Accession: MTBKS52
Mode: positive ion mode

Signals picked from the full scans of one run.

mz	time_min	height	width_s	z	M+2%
100.511	3.39	8.1e0	5	-	-
201.018	3.40	1.8e1	9	-	-
139.966	3.41	9.1e0	3	-	-
149.966	3.41	5.1e0	4	-	-
125.083	3.41	4.1e0	4	-	-
155.006	3.42	3.5e1	23	-	-
128.958	3.42	3.1e1	4	-	-
102.094	3.42	2.5e1	20	-	-
117.942	3.42	8.9e0	5	-	-
112.959	3.42	6.1e0	3	-	-
201.015	3.43	1.5e1	6	-	-
115.084	3.43	4.1e0	3	-	-
130.972	3.46	3.3e1	30	-	-
158.008	3.46	1.3e1	8	-	-
613.163	3.50	9.1e0	4	-	-
110.023	3.50	9.1e0	6	-	-
112.968	3.50	4.6e0	2	-	-
111.024	3.51	2.1e1	6	-	-
171.151	3.51	4.1e0	5	-	-
130.015	3.53	4.1e0	5	-	-
128.956	3.54	2.6e1	3	-	-
233.991	3.54	1.3e1	4	-	-
156.012	3.54	7.9e0	2	-	-
149.961	3.56	7.1e0	4	-	-
145.967	3.56	5.8e0	5	-	-
201.015	3.57	1.4e1	7	-	-
111.986	3.58	1.2e1	5	-	-
584.528	3.59	1.0e1	3	-	-
155.012	3.59	2.5e1	5	-	-
680.074	3.59	2.0e1	3	-	-
107.073	3.59	5.1e0	6	-	-
607.613	3.60	3.0e1	3	-	-
635.073	3.60	2.1e1	3	-	-
683.082	3.60	8.1e0	5	-	-
597.155	3.61	2.0e1	3	-	-
340.054	3.61	4.1e0	3	-	-
186.965	3.63	1.7e1	4	-	-
130.165	3.63	7.1e0	5	-	-
368.120	3.64	4.1e0	3	-	-
110.021	3.64	1.2e1	6	-	-
149.959	3.64	7.1e0	7	-	-
155.008	3.65	3.3e1	9	-	-
185.987	3.66	1.9e1	6	-	-
107.076	3.66	5.1e0	6	-	-
422.042	3.66	5.1e0	2	-	-
102.129	3.66	3.6e0	3	-	-
201.012	3.68	1.4e1	5	-	-
303.899	3.69	5.1e0	5	-	-
112.020	3.70	1.1e1	4	-	-
138.001	3.70	3.0e0	3	-	-
743.215	3.71	2.0e1	6	-	-
112.966	3.71	7.1e0	10	-	-
128.957	3.75	3.4e1	28	-	-
111.988	3.75	1.4e1	2	-	-
100.511	3.75	7.1e0	4	-	-
156.016	3.75	4.1e0	4	-	-
420.263	3.75	5.1e0	3	-	-
201.017	3.76	1.9e1	8	-	-
185.989	3.76	1.5e1	7	-	-
145.933	3.76	1.0e1	6	-	-
130.011	3.77	6.4e0	3	-	-
724.069	3.79	1.8e1	4	-	-
924.130	3.79	1.4e1	6	-	-
145.978	3.79	5.0e0	4	-	-
581.731	3.80	2.3e1	4	-	-
629.152	3.80	1.5e1	5	-	-
614.165	3.81	4.2e1	5	-	-
338.560	3.81	3.3e1	6	-	-
102.097	3.81	2.7e1	14	-	-
619.134	3.81	1.4e1	4	-	-
1247.197	3.81	6.1e0	4	-	-
114.977	3.81	6.1e0	3	-	-
112.958	3.82	6.1e0	8	-	-
139.975	3.83	1.2e1	4	-	-
107.072	3.83	5.1e0	11	-	-
207.071	3.84	8.1e0	8	-	-
634.067	3.85	4.3e1	5	-	-
597.159	3.85	2.9e1	4	-	-
186.962	3.85	2.8e1	5	-	-
636.065	3.85	1.1e1	4	-	-
115.966	3.85	1.1e1	5	-	-
117.968	3.85	6.1e0	5	-	-
169.985	3.86	8.8e0	6	-	-
583.430	3.86	8.1e0	4	-	-
110.020	3.86	8.1e0	5	-	-
600.115	3.86	2.6e1	4	-	-
156.973	3.86	6.1e0	5	-	-
130.016	3.87	5.1e0	5	-	-
142.967	3.89	6.1e0	6	-	-
111.986	3.90	1.1e1	8	-	-
155.008	3.91	2.6e1	4	-	-
111.023	3.91	2.4e1	16	-	-
209.158	3.92	2.9e1	3	-	-
662.088	3.92	1.7e1	3	-	-
333.046	3.93	2.0e1	2	2	-
139.992	3.94	9.2e0	4	-	-
159.974	3.94	6.1e0	5	-	-
788.223	3.95	5.1e0	4	-	-
112.021	3.96	1.3e1	12	-	-
145.937	3.96	6.4e0	4	-	-
